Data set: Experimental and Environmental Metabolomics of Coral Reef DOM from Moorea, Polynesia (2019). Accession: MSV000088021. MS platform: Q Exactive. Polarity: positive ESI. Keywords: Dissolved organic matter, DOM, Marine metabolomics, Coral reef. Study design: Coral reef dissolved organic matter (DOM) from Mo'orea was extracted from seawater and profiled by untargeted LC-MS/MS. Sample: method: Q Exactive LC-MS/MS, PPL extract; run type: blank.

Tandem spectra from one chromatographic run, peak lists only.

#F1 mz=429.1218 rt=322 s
ProductMz abundance
80.9480 125
371.1628 999

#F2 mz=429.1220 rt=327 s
ProductMz abundance
80.9481 131
371.1630 999

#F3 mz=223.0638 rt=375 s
ProductMz abundance
91.8896 218
109.0768 119
110.0713 163
112.0871 207
114.1028 142
136.0872 323
138.1022 133
140.1183 147
177.1133 397
223.0637 999

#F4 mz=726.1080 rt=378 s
ProductMz abundance
223.0345 230
223.0637 999
225.0436 851
225.0624 157
227.0225 198
241.0008 257
242.9978 608
259.0110 109
261.0080 252
277.0217 274
279.0184 404
281.0523 106
299.0617 835
301.0617 190
394.9923 191
469.0126 302
470.9941 107
487.0268 394
543.0306 553
561.0426 207
677.0172 152
691.0660 334

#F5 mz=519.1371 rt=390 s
ProductMz abundance
91.0574 171
149.0450 207
167.0556 313
223.0635 40
225.0437 58
239.0954 75
281.0517 128
283.0302 78
299.0619 999
344.9765 231
359.0294 97
383.1828 44
415.0367 102
469.3518 23
499.4180 23

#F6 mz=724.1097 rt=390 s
ProductMz abundance
91.0576 113
93.0364 83
149.0450 112
167.0555 128
223.0350 265
223.0636 874
225.0431 999
227.0216 241
241.0003 463
259.0109 825
277.0211 83
285.0089 130
299.0617 568
333.0298 87
344.9764 120
359.0269 107
467.0154 341
485.0248 280
541.0353 450
615.0503 137
623.3932 74
689.0707 670

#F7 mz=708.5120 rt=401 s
ProductMz abundance
200.1647 23
327.0776 99
383.1414 236
439.2029 471
495.1905 25
495.2659 999
538.4656 21
551.3289 409
607.3905 365
663.4545 289
700.8971 21

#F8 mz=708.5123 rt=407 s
ProductMz abundance
327.0782 150
383.1413 343
439.2038 607
495.2664 999
551.3287 501
607.3919 561
663.4541 424

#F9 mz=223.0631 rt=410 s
ProductMz abundance
91.0570 79
102.0784 63
114.1025 73
122.0710 56
136.0860 79
138.1022 62
177.1137 124
182.7934 67
209.0114 129
223.0639 999

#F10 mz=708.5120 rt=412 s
ProductMz abundance
299.0626 35
327.0787 125
383.1408 361
439.2034 635
495.1920 24
495.2660 999
551.3291 414
607.3918 400
663.4533 320

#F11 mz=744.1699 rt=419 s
ProductMz abundance
91.0574 651
149.0450 429
167.0555 581
221.0845 330
223.0636 68
225.0430 244
227.0213 61
239.0951 682
281.0510 138
283.0309 74
285.0096 135
299.0619 999
344.9769 190
355.0704 262
400.9847 159
415.0370 195
418.9955 992
460.9514 159
478.9626 59
489.0558 481
534.9698 216
549.0234 67

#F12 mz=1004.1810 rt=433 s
ProductMz abundance
91.0574 384
149.0449 92
167.0553 136
221.0846 41
223.0635 158
225.0431 180
227.0227 57
239.0955 77
266.9990 58
268.9780 94
281.0509 150
283.0307 117
285.0099 318
299.0276 43
299.0618 999
303.0214 43
344.9748 34
355.0702 558
359.0285 202
371.1010 58
373.0800 63
429.0881 69
